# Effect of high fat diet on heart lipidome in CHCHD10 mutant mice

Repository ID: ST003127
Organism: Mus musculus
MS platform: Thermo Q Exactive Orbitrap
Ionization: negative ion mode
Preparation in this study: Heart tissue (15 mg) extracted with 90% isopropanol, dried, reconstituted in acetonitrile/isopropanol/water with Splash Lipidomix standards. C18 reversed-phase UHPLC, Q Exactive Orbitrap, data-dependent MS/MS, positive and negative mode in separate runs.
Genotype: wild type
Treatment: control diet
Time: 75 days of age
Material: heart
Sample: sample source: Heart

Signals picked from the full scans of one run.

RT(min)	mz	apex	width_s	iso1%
6.53	1054.609	1.0e5	6	-
6.53	1084.596	6.0e4	4	-
6.53	1071.597	5.7e4	8	-
6.53	1002.594	5.7e4	5	-
6.53	1494.946	4.7e4	6	-
6.54	563.272	3.4e5	9	22
6.54	614.269	2.0e5	12	28
6.54	683.283	1.6e5	13	-
6.54	576.272	1.5e5	8	31
6.54	485.367	1.3e5	7	-
6.54	957.594	1.0e5	7	73
6.54	608.253	9.2e4	9	47
6.54	562.255	8.8e4	11	-
6.54	483.325	8.1e4	9	-
6.54	979.577	6.5e4	6	65
6.54	1122.598	4.8e4	5	-
6.54	578.219	4.7e4	9	-
6.56	598.253	9.6e4	8	52
6.56	682.256	7.4e4	11	-
6.56	536.254	7.4e4	11	-
6.56	504.310	6.0e4	7	-
6.56	631.261	5.5e4	18	53
6.58	1107.648	1.7e5	7	51
6.58	464.315	1.3e5	8	22
6.58	1085.664	9.9e4	7	57
6.58	1100.602	9.3e4	6	-
6.58	964.677	6.1e4	5	-
6.58	676.240	4.8e4	13	-
6.60	735.296	2.4e5	9	35
6.60	592.324	1.9e5	11	31
6.60	594.344	1.1e5	8	31
6.60	1199.650	9.7e4	5	41
6.60	751.270	8.1e4	14	-
6.60	752.285	6.7e4	12	39
6.60	609.321	6.2e4	9	-
6.60	437.246	5.9e4	7	-
6.60	942.105	5.5e4	5	-
6.60	699.246	5.4e4	9	32
6.60	819.258	5.2e4	13	-
6.60	514.307	5.2e4	8	-
6.60	1221.632	5.1e4	5	98
6.60	660.312	4.7e4	7	-
6.62	684.299	2.6e5	9	28
6.62	719.280	1.3e5	9	28
6.62	645.335	1.3e5	11	-
6.62	695.429	1.1e5	7	-
6.62	657.280	9.7e4	7	24
6.62	803.284	9.4e4	7	23
6.62	729.279	8.2e4	9	-
6.62	797.267	6.7e4	6	-
6.62	580.362	5.9e4	9	-
6.62	576.309	4.9e4	8	-
6.62	697.357	4.8e4	9	-
6.64	698.238	5.9e4	8	-
6.68	681.297	2.8e5	8	43
6.68	671.269	1.9e5	8	43
6.68	595.320	1.7e5	8	30
6.68	609.278	4.6e4	10	24
6.70	459.295	6.3e4	14	26
6.74	390.269	4.5e5	7	21
6.74	526.352	3.7e5	10	28
6.74	550.352	1.7e5	10	31
6.76	554.347	5.8e5	10	29
6.76	621.336	4.4e5	11	44
6.76	548.302	1.7e5	8	31
6.76	504.310	9.5e4	13	28
6.76	521.283	6.3e4	8	33
6.82	620.360	1.6e5	9	34
6.82	593.341	6.7e4	7	-
6.88	552.368	1.5e5	9	35
6.88	534.262	8.4e4	9	23
6.88	640.247	8.0e4	9	22
6.88	566.242	7.8e4	7	21
6.88	873.576	6.5e4	6	35
6.88	580.363	5.0e4	11	32
6.90	504.272	5.6e5	9	25
6.90	521.262	2.5e5	9	23
6.90	572.259	1.9e5	10	27
6.90	579.293	1.3e5	9	26
6.90	556.244	8.5e4	10	39
6.90	494.243	7.2e4	9	21
6.90	520.246	6.3e4	10	-
6.90	589.251	6.2e4	10	20
6.90	596.283	5.3e4	9	33
6.90	634.230	4.6e4	10	29
6.92	956.122	4.8e4	9	33
7.01	574.318	2.3e5	10	35
7.01	647.352	8.2e4	11	40
7.01	547.299	8.1e4	9	-
7.03	466.295	2.4e5	9	23
7.05	530.287	2.7e5	9	27
7.05	547.278	1.3e5	9	28
7.05	598.275	9.9e4	9	31
7.05	560.278	4.7e4	9	33
7.15	271.228	3.7e5	9	17
7.15	636.351	1.4e5	10	30
7.15	339.216	5.3e4	7	18
7.17	585.353	8.1e4	10	-
7.17	704.338	4.8e4	9	38
7.21	550.318	1.0e5	7	29
7.25	594.379	1.6e5	9	32
7.25	613.337	5.4e4	9	34
7.30	626.349	1.5e5	11	36
7.32	371.292	5.5e4	11	21
7.42	576.333	7.8e4	9	49
7.42	711.298	6.5e4	7	-
7.42	450.300	5.8e4	7	-
7.42	683.329	5.1e4	14	-
7.44	772.324	2.6e5	13	-
7.44	766.308	2.0e5	13	-
7.44	721.329	1.9e5	14	40
7.44	713.284	1.8e5	12	-
7.44	382.221	1.8e5	7	-
7.44	365.231	1.6e5	7	30
7.44	756.309	1.2e5	14	-
7.44	788.299	1.0e5	14	-
7.44	820.608	9.6e4	7	54
7.44	612.389	8.7e4	10	-
7.44	781.273	8.7e4	13	-
7.44	709.441	8.4e4	10	42
7.44	783.298	7.3e4	13	-
7.44	283.264	6.8e4	10	-
7.44	696.307	6.2e4	13	-
7.44	236.105	5.7e4	14	-
7.44	668.287	5.6e4	8	-
7.44	710.288	5.2e4	5	-
7.44	733.282	5.1e4	10	-
7.44	695.312	4.6e4	7	-
7.44	1234.659	4.4e4	9	-
7.46	653.341	4.8e5	13	28
7.46	652.324	3.9e5	10	-
7.46	698.320	3.9e5	10	33
7.46	626.321	3.2e5	12	34
7.46	688.321	2.9e5	10	36
7.46	1227.701	2.5e5	9	55
7.46	1176.702	2.1e5	9	62
7.46	1143.696	1.6e5	8	56
7.46	682.342	1.3e5	9	-
7.46	1221.683	1.0e5	8	-
7.46	1175.686	9.8e4	9	-
7.46	782.281	9.2e4	13	-
7.46	1211.684	7.8e4	8	65
7.46	1243.674	7.7e4	8	-
7.46	738.275	6.7e4	13	-
7.46	1193.690	6.2e4	9	-
7.46	850.268	6.0e4	14	-
7.46	1166.673	5.7e4	8	-
7.46	1289.668	5.5e4	8	-
7.46	1311.663	4.8e4	6	107
7.46	1206.695	4.6e4	8	-
7.47	1108.716	4.0e5	8	53
7.47	720.311	2.5e5	12	-
7.47	716.292	2.3e5	9	42
7.47	1081.697	2.0e5	8	56
7.47	714.292	1.7e5	9	-
7.47	1149.686	9.5e4	9	68
7.47	1003.673	9.5e4	7	55
7.47	612.352	8.5e4	8	-
7.47	737.302	6.7e4	10	63
7.47	736.278	6.2e4	10	-
7.47	568.003	6.1e4	9	-
7.47	709.290	5.3e4	12	-
7.47	656.378	5.0e4	12	-
7.47	642.296	4.7e4	11	-
7.49	231.932	1.8e5	15	-
7.49	1244.689	1.1e5	10	54
7.49	834.296	9.4e4	13	46
7.49	1295.688	9.2e4	8	78
7.49	548.297	8.8e4	8	-
7.49	1217.670	7.7e4	9	73
7.49	670.331	6.6e4	15	-
7.49	669.315	6.2e4	8	-
7.49	667.376	6.0e4	7	-
7.49	755.297	5.7e4	12	-
7.49	834.532	5.1e4	15	-
7.49	870.404	4.9e4	8	-
7.51	694.308	1.2e5	14	-
7.51	643.311	8.7e4	13	-
7.51	767.313	7.8e4	12	32
7.51	639.359	6.4e4	10	-
7.51	849.261	6.3e4	11	-
7.51	777.429	4.7e4	10	-
7.53	594.378	5.3e5	8	30
7.53	621.336	4.6e5	13	33
7.53	271.228	1.5e5	12	21
7.53	773.328	8.6e4	12	-
7.53	789.315	8.6e4	15	-
7.53	705.311	8.3e4	13	-
7.53	840.312	8.1e4	14	-
7.53	662.365	5.6e4	7	59
7.53	750.329	5.1e4	13	-
7.53	762.297	4.9e4	16	59
7.53	669.410	4.6e4	13	-
7.55	727.337	4.9e4	5	-
7.57	506.325	7.1e4	8	-
7.59	647.351	4.0e5	11	34
7.61	557.109	5.4e5	8	30
7.61	620.105	3.8e5	8	35
7.61	603.115	1.6e5	8	27
7.61	513.064	1.2e5	8	31
